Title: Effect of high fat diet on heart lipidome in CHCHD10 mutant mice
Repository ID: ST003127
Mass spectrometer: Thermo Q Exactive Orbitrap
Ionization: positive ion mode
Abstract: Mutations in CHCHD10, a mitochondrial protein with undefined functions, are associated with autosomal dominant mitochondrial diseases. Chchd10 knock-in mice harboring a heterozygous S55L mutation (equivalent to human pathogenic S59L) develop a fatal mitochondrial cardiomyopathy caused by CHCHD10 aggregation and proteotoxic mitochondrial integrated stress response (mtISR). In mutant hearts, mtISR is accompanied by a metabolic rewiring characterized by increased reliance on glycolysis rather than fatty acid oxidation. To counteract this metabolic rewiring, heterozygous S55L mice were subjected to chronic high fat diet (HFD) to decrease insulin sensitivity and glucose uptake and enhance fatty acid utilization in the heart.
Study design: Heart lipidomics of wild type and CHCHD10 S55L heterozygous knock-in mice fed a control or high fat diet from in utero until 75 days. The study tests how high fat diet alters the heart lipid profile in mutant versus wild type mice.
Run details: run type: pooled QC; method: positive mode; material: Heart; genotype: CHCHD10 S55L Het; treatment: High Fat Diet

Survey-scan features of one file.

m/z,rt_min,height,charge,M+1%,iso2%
564.3242,7.42,2.2e6,-,-,-
872.6282,7.42,1.7e6,1,60,-
554.1754,7.42,1.3e6,1,41,-
371.0999,7.42,8.2e5,1,27,-
1154.6908,7.45,7.2e5,-,-,-
1085.6871,7.47,7.8e6,1,56,30
808.0316,7.47,4.0e6,1,58,-
812.5087,7.47,9.5e5,-,-,-
1127.1880,7.47,8.4e5,-,-,-
261.9299,7.47,6.6e5,-,-,-
1070.2151,7.49,5.8e6,1,25,-
506.3594,7.49,5.7e6,1,26,-
1058.7197,7.49,2.0e6,2,165,-
805.0246,7.49,1.7e6,2,94,-
1074.1884,7.49,1.5e6,2,143,-
1078.6955,7.49,1.4e6,-,-,-
815.0108,7.49,5.4e5,-,-,-
614.3618,7.49,4.3e5,-,-,-
482.3236,7.52,4.9e6,1,25,-
828.6021,7.52,3.7e6,1,36,-
1005.6845,7.52,1.8e6,1,63,-
341.3037,7.52,1.3e6,-,-,-
1076.6936,7.52,9.4e5,2,114,-
808.5340,7.54,4.1e6,2,57,-
543.3409,7.54,2.5e6,2,47,-
1066.7052,7.54,1.6e6,2,150,-
1112.7033,7.54,1.5e6,-,-,-
552.3281,7.54,1.0e6,-,-,-
550.8263,7.54,8.4e5,-,-,-
1027.6674,7.54,7.2e5,-,-,-
524.0510,7.54,7.0e5,-,-,-
1073.7485,7.57,2.7e6,1,60,-
679.4746,7.57,1.3e6,-,-,-
608.3232,7.57,1.0e6,-,-,-
649.3632,7.57,8.7e5,-,-,-
614.3403,7.59,1.3e6,1,59,-
565.3284,7.59,7.5e5,-,-,-
655.4379,7.59,6.6e5,-,-,-
572.3672,7.61,1.3e6,1,37,-
678.4701,7.61,6.1e5,-,-,-
436.3537,7.61,4.9e5,-,-,-
623.3484,7.61,4.7e5,-,-,-
644.3247,7.61,3.5e5,-,-,-
784.5758,7.64,7.0e6,1,39,12
631.3287,7.64,1.1e6,-,-,-
714.5339,7.64,1.0e6,-,-,-
733.4370,7.64,6.9e5,-,-,-
604.3091,7.64,5.0e5,-,-,-
662.4387,7.64,4.4e5,-,-,-
609.3244,7.64,3.7e5,-,-,-
452.3123,7.66,9.4e5,1,25,-
830.5514,7.66,7.3e5,-,-,-
300.2890,7.68,1.7e6,1,21,-
579.3229,7.68,3.7e5,1,34,-
523.3579,7.68,3.6e5,-,-,-
442.3881,7.71,8.8e5,1,27,-
563.3482,7.71,8.5e5,1,34,-
541.3654,7.71,8.4e5,1,43,-
540.4452,7.71,5.4e5,1,35,-
411.3028,7.71,4.6e5,-,-,-
694.4633,7.73,2.6e6,1,43,9
354.3357,7.73,8.1e5,-,-,-
716.4467,7.73,5.1e5,-,-,-
806.5671,7.73,4.4e5,1,57,-
594.2737,7.73,3.5e5,-,-,-
532.3366,7.73,3.5e5,-,-,-
1027.6671,7.76,4.0e6,1,61,16
314.3409,7.76,2.7e6,1,25,-
510.3545,7.76,1.4e6,1,34,-
666.4690,7.76,9.0e5,1,47,-
468.4037,7.76,5.0e5,1,27,-
580.3585,7.76,3.8e5,1,47,-
650.4375,7.78,1.9e6,1,35,10
670.5086,7.78,1.4e6,1,37,6
993.6028,7.78,5.7e5,1,59,-
940.1932,7.78,5.7e5,1,42,-
996.6094,7.78,5.6e5,2,116,-
636.4226,7.78,5.4e5,1,34,-
1043.6396,7.78,5.2e5,1,86,-
1024.5760,7.78,4.2e5,1,45,-
497.3429,7.78,4.1e5,-,-,-
714.4684,7.78,3.8e5,-,-,-
1004.5945,7.78,3.8e5,2,72,-
856.5671,7.78,3.7e5,1,63,-
464.3126,7.81,8.1e6,1,27,5
341.3041,7.81,6.3e6,1,23,3
1001.5903,7.81,2.0e6,1,67,21
310.3093,7.81,6.9e5,1,23,-
336.3252,7.81,6.7e5,1,14,-
566.2749,7.81,6.7e5,-,-,-
741.9539,7.81,5.2e5,2,57,-
1019.5561,7.81,4.9e5,1,77,62
814.5570,7.81,4.6e5,1,44,-
421.2705,7.81,4.5e5,1,26,-
990.5980,7.81,4.2e5,-,-,-
529.3984,7.81,4.0e5,-,-,-
982.6119,7.81,4.0e5,2,99,-
569.4275,7.81,3.5e5,-,-,-
566.3803,7.83,2.8e6,1,36,9
986.1215,7.83,1.0e6,1,24,-
583.4434,7.83,7.7e5,1,55,-
576.4002,7.83,6.4e5,-,-,-
501.2966,7.83,4.8e5,-,-,-
1016.5499,7.83,3.5e5,1,78,-
1007.6028,7.86,2.1e6,1,45,17
1023.5709,7.86,5.8e5,-,-,-
994.1044,7.86,4.6e5,-,-,-
838.5567,7.86,3.5e5,-,-,-
989.6557,7.88,3.5e5,1,82,-
326.3046,7.90,2.4e6,1,23,-
508.3388,7.90,1.4e6,1,30,-
548.3579,7.90,1.4e6,1,13,-
828.5369,7.90,7.7e5,1,51,-
542.2606,7.90,5.4e5,1,24,-
496.4199,7.90,5.2e5,-,-,-
1029.5854,7.90,4.4e5,1,74,-
526.2870,7.92,2.6e6,1,27,-
626.4825,7.92,1.4e6,1,34,9
664.4535,7.95,1.2e6,1,42,-
373.2107,7.95,6.6e5,1,22,-
560.3671,7.95,4.0e5,1,34,-
772.5768,7.95,3.5e5,-,-,-
538.3860,7.97,1.8e6,1,32,7
954.6711,8.00,5.1e5,1,54,14
530.3570,8.04,4.5e5,-,-,-
654.3313,8.04,3.9e5,1,43,-
625.3639,8.05,1.6e6,1,35,6
508.3758,8.07,5.1e6,1,29,5
673.3613,8.07,8.3e5,1,36,10
647.3458,8.07,5.0e5,-,-,-
651.3796,8.07,2.6e6,1,35,-
728.5514,8.08,5.1e5,1,41,13
481.4077,8.08,4.4e5,-,-,-
454.3885,8.10,2.6e6,1,31,4
582.4570,8.11,8.1e5,-,-,-
452.3941,8.11,4.5e5,1,26,-
690.4694,8.12,3.6e5,1,40,-
910.6451,8.14,6.7e5,1,51,20
609.3910,8.15,4.1e5,1,37,-
537.3329,8.24,1.2e6,1,29,5
684.5248,8.24,7.2e5,1,37,-
385.2876,8.24,4.2e5,1,29,-
515.3513,8.24,6.7e5,1,29,-
954.2113,8.26,4.5e5,1,37,24
866.6189,8.29,6.4e5,1,61,18
282.2787,8.30,1.2e6,1,22,-
510.3914,8.32,4.7e6,1,29,6
678.4695,8.32,4.3e6,1,39,9
560.3680,8.32,1.2e6,1,34,6
408.3077,8.32,6.5e5,1,24,-
532.3728,8.35,5.4e5,1,30,-
700.4515,8.35,5.0e5,1,40,-
523.3565,8.35,3.5e5,-,-,-
986.4866,8.37,4.0e6,1,63,20
563.3482,8.37,2.6e6,1,33,6
972.4712,8.37,2.4e6,1,61,20
541.3662,8.37,1.8e6,1,39,-
930.4245,8.37,1.3e6,1,65,18
411.3030,8.37,1.0e6,1,28,-
677.3948,8.37,7.5e5,1,32,-
958.4554,8.37,6.9e5,1,54,14
444.3306,8.37,4.3e5,1,22,-
579.3220,8.37,4.2e5,1,33,-
944.4413,8.37,3.9e5,1,57,-
907.3479,8.40,4.8e6,1,60,18
923.3219,8.40,1.7e6,1,69,23
640.4983,8.40,8.4e5,1,40,-
411.1811,8.40,6.1e5,1,22,-
929.4042,8.40,6.0e5,-,-,-
361.1665,8.40,5.2e5,1,20,36
812.5406,8.40,4.8e5,1,56,-
702.4693,8.40,4.5e5,1,39,-
846.5631,8.40,4.3e5,1,38,19
594.4121,8.40,4.1e5,1,34,-
790.5576,8.42,2.2e6,1,48,14
874.5789,8.42,3.7e5,-,-,-
569.4016,8.44,4.3e5,1,27,-
822.5928,8.47,5.2e5,1,48,16
494.4042,8.47,4.2e5,1,38,-
757.6470,8.47,3.9e5,1,46,-
448.2957,8.47,3.8e5,1,23,-
488.3103,8.49,5.7e6,1,26,4
386.3251,8.49,9.3e5,1,25,-
836.5993,8.49,9.2e5,1,46,-
931.6496,8.49,8.5e5,1,59,19
504.2843,8.49,5.9e5,-,-,-
953.6316,8.49,5.7e5,1,62,14
706.5005,8.49,4.2e5,-,-,-
704.4843,8.49,3.7e5,1,44,-
510.2926,8.51,1.7e6,1,26,5
492.3442,8.54,3.8e5,-,-,-
585.2698,8.57,4.9e5,1,36,12
596.4727,8.59,7.4e5,1,38,7
520.4207,8.63,5.0e6,1,31,6
496.3395,8.67,1.1e6,1,27,5
326.3778,8.70,2.3e6,1,23,3
834.5833,8.72,3.6e5,1,49,-
790.5583,8.74,2.2e6,1,46,13
468.3451,8.74,1.1e6,1,24,4
628.1943,8.74,7.4e5,1,57,36
